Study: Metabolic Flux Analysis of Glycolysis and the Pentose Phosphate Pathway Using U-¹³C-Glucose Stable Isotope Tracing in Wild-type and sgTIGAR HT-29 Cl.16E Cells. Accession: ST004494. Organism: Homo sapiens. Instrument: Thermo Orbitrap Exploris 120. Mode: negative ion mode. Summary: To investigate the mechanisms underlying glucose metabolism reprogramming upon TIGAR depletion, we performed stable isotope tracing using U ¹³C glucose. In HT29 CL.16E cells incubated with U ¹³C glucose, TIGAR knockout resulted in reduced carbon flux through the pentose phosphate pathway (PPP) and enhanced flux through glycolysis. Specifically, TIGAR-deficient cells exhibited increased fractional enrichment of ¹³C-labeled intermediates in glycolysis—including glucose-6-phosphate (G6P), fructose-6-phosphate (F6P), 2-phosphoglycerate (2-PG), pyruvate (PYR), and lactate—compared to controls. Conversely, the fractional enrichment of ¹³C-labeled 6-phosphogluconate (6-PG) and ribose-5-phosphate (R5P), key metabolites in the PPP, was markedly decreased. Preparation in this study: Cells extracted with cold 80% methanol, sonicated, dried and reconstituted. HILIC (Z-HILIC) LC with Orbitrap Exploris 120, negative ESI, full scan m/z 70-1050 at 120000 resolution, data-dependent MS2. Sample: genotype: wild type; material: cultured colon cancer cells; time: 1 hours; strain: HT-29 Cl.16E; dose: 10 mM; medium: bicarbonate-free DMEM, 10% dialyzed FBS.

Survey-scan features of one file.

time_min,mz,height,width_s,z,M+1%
5.43,323.0287,8.9e5,2,1,10
5.43,357.1038,4.7e5,3,1,11
5.43,644.2446,3.6e5,3,1,16
5.43,231.0235,2.6e5,2,-,-
5.43,201.0255,1.6e6,5,-,-
5.43,154.0622,5.2e5,2,-,-
5.43,400.0214,2.1e5,5,-,-
5.44,134.8947,6.9e5,4,-,-
5.44,168.9894,4.5e5,4,-,-
5.44,318.0184,3.7e5,5,1,11
5.44,310.0770,4.7e5,2,-,-
5.44,130.0874,2.8e5,4,-,-
5.45,115.0037,7.9e5,3,-,-
5.45,154.0622,5.6e5,2,-,-
5.45,203.0230,2.5e5,8,-,-
5.45,74.0248,2.2e5,23,-,-
5.45,195.9058,3.1e5,11,-,-
5.45,239.0398,2.3e5,7,-,-
5.46,243.0623,3.1e5,2,1,9
5.47,278.0130,2.4e5,3,-,-
5.47,193.0354,4.7e5,4,-,-
5.49,116.9286,1.1e6,5,-,-
5.49,334.1257,7.3e5,4,1,16
5.49,134.8947,4.2e5,3,-,-
5.49,154.9474,2.0e5,8,-,-
5.50,143.9915,5.9e5,2,-,-
5.50,223.0200,3.1e5,8,-,-
5.50,188.0565,2.7e5,2,-,-
5.50,142.0203,2.0e5,11,-,-
5.50,469.0293,2.3e5,7,-,-
5.51,305.0231,4.6e5,8,-,-
5.51,112.0517,3.7e5,1,-,-
5.51,78.9590,2.1e5,2,-,-
5.52,143.9915,5.9e5,3,-,-
5.52,116.9725,3.1e5,7,-,-
5.52,272.8832,2.5e5,9,-,-
5.52,410.9874,1.9e5,7,1,13
5.52,116.9286,1.1e6,2,-,-
5.53,168.9894,4.0e5,3,-,-
5.53,387.0262,3.3e5,7,-,-
5.53,73.0295,1.4e6,1,-,-
5.54,174.0408,1.5e6,2,1,8
5.54,119.0261,2.3e5,1,-,-
5.54,130.0510,2.1e5,2,-,-
5.54,112.0517,3.8e5,2,-,-
5.55,130.0874,2.8e5,4,-,-
5.55,360.9707,4.4e5,9,-,-
5.55,201.9969,3.0e5,1,-,-
5.55,239.1150,2.4e5,3,1,17
5.56,99.0088,1.9e6,2,1,6
5.56,171.0064,5.6e5,1,-,-
5.56,221.0044,3.2e5,2,-,-
5.56,139.0013,2.3e5,2,-,-
5.56,174.0165,2.3e5,2,-,-
5.56,280.0204,2.1e5,2,-,-
5.57,133.0143,5.6e5,1,-,-
5.57,258.0385,1.0e6,2,1,7
5.57,352.0566,6.9e5,2,1,13
5.57,343.0911,6.7e5,2,-,-
5.57,216.9445,5.9e5,1,-,-
5.57,136.8917,3.2e5,1,-,-
5.57,347.0397,2.6e5,2,-,-
5.57,161.0455,2.4e5,4,-,-
5.57,243.0275,2.3e5,1,-,-
5.57,768.0651,1.9e5,1,-,-
5.58,192.0231,4.5e5,2,1,24
5.58,112.9856,3.2e5,24,-,-
5.58,273.9417,2.5e5,1,-,-
5.58,294.9935,2.2e5,2,-,-
5.58,229.0119,1.3e6,2,1,8
5.58,494.0469,7.9e5,2,1,17
5.58,328.9372,5.7e5,1,-,-
5.58,563.0686,5.7e5,2,1,24
5.58,644.0303,5.4e5,2,1,22
5.58,305.5436,4.6e5,2,-,-
5.58,211.0014,4.5e5,2,-,-
5.58,196.8949,4.0e5,2,-,-
5.58,303.0353,3.7e5,2,-,-
5.58,642.0572,2.9e5,2,-,-
5.58,964.5706,2.7e5,1,2,70
5.58,158.9391,2.3e5,3,-,-
5.58,270.9317,2.2e5,1,-,-
5.58,632.5715,2.1e5,2,-,-
5.58,631.5678,2.0e5,2,-,-
5.58,738.0620,2.0e5,3,-,-
5.58,880.0571,2.0e5,2,-,-
5.59,617.1111,2.0e6,2,1,13
5.59,634.0762,1.6e6,2,1,23
5.59,636.0829,1.0e6,2,1,15
5.59,111.0200,9.5e5,2,-,-
5.59,684.0517,8.5e5,1,1,17
5.59,705.9998,7.8e5,1,-,-
5.59,96.9696,7.6e5,2,-,-
5.59,78.9590,6.5e5,3,-,-
5.59,953.5782,4.2e5,2,2,91
5.59,633.0725,4.1e5,2,-,-
5.59,942.5865,3.9e5,2,-,-
5.59,151.5198,3.5e5,2,-,-
5.59,282.0384,3.5e5,4,-,-
5.59,726.0340,3.1e5,2,-,-
5.59,956.5889,2.9e5,2,1,88
5.59,306.5469,2.8e5,2,-,-
5.59,656.0585,2.5e5,3,-,-
5.59,323.0287,2.4e5,2,-,-
5.59,224.0234,2.4e5,2,-,-
5.59,945.5968,2.3e5,2,1,80
5.59,643.0604,2.2e5,2,2,44
5.59,858.0748,2.1e5,2,-,-
5.59,688.0646,2.0e5,2,-,-
5.59,650.5397,1.9e5,2,-,-
5.59,202.0788,1.9e6,2,1,16
5.59,203.0866,1.2e6,2,-,-
5.59,732.0410,1.1e6,3,1,24
5.59,639.0473,9.0e5,2,-,-
5.59,271.9261,8.5e5,1,-,-
5.59,631.0660,6.5e5,2,-,-
5.59,628.5578,6.3e5,2,1,16
5.59,201.0710,6.1e5,2,1,18
5.59,632.0694,5.6e5,2,-,-
5.59,558.0648,4.0e5,2,-,-
5.59,748.0155,4.0e5,3,-,-
5.59,217.0031,3.8e5,17,-,-
5.59,87.0087,2.8e5,2,-,-
5.59,268.9160,2.7e5,1,-,-
5.59,691.0392,2.0e5,2,2,45
5.59,650.0380,1.5e6,3,1,18
5.59,231.0622,1.5e6,1,1,16
5.59,160.0252,1.4e6,1,-,-
5.59,710.0609,9.2e5,3,1,19
5.59,134.8947,8.6e5,5,-,-
5.59,814.0448,3.5e5,3,-,-
5.59,116.0354,3.4e5,2,-,-
5.59,639.5483,3.2e5,2,-,-
5.59,713.0343,2.7e5,3,-,-
5.59,202.0263,2.6e5,17,-,-
5.59,136.8917,2.4e5,3,-,-
5.59,167.0460,2.2e5,1,-,-
5.60,203.0231,3.1e5,11,-,-
5.60,186.0407,2.5e5,1,-,-
5.60,274.0682,2.1e5,1,-,-
5.60,162.0318,2.1e5,1,-,-
5.60,116.9286,8.4e5,3,-,-
5.60,146.9659,6.5e5,1,-,-
5.61,194.9058,1.8e6,2,-,-
5.61,272.8832,2.2e5,1,-,-
5.61,379.0860,3.6e5,4,-,-
5.62,133.0143,1.3e6,2,-,-
5.62,217.0466,3.2e5,2,-,-
5.62,444.0279,2.0e5,2,-,-
5.62,300.0490,9.7e5,2,1,10
5.62,396.0383,7.6e5,2,1,16
5.62,173.0091,6.3e5,1,-,-
5.62,129.0193,4.0e5,1,-,-
5.62,759.1794,2.7e5,4,1,45
5.62,403.0386,2.4e5,3,-,-
5.62,504.0492,2.0e5,4,-,-
5.63,201.0255,1.8e6,12,-,-
5.63,391.0216,5.0e5,2,-,-
5.63,486.0524,2.9e5,1,-,-
5.63,491.0692,2.8e5,1,-,-
5.63,687.0637,2.4e5,2,-,-
5.63,220.0841,2.3e5,2,-,-
5.63,379.5876,2.3e5,2,-,-
5.63,342.0495,2.1e5,3,-,-
5.63,654.0946,1.7e6,2,1,30
5.63,87.0087,4.8e5,2,-,-
5.63,168.9893,4.8e5,8,-,-
5.63,681.0935,4.5e5,2,-,-
5.63,168.9813,4.3e5,2,-,-
5.63,692.0793,4.2e5,1,-,-
5.63,319.0585,4.1e5,2,-,-
5.63,417.0293,4.0e5,3,-,-
5.63,416.9830,4.0e5,2,-,-
5.63,619.1175,3.9e5,2,1,41
5.63,70.3466,3.3e5,1,-,-
5.63,410.9750,2.7e5,2,-,-
5.63,342.0720,2.7e5,2,-,-
5.63,174.9884,2.4e5,1,-,-
5.63,697.0961,2.4e5,1,-,-
5.63,116.0717,2.2e5,20,-,-
5.63,339.0395,2.2e5,3,-,-
5.63,495.9635,2.1e5,1,-,-
5.63,703.0756,2.1e5,2,1,39
5.63,356.0167,2.0e5,2,-,-
5.64,630.1057,1.9e6,1,-,-
5.64,631.1091,1.6e6,1,-,-
5.64,659.1114,1.2e6,2,1,33
5.64,70.2351,1.1e6,1,-,-
5.64,649.0778,8.4e5,2,1,25
5.64,70.7925,7.5e5,1,-,-
5.64,203.0866,6.9e5,2,-,-
5.64,676.0765,6.6e5,3,1,34
5.64,415.9796,6.1e5,2,-,-
5.64,314.0417,4.7e5,2,-,-
5.64,548.0800,4.5e5,1,-,-
5.64,140.9868,4.4e5,2,-,-
5.64,415.9919,3.9e5,1,-,-
5.64,138.9801,3.2e5,2,-,-
5.64,995.1442,3.0e5,2,1,71
5.64,338.0365,2.9e5,2,-,-
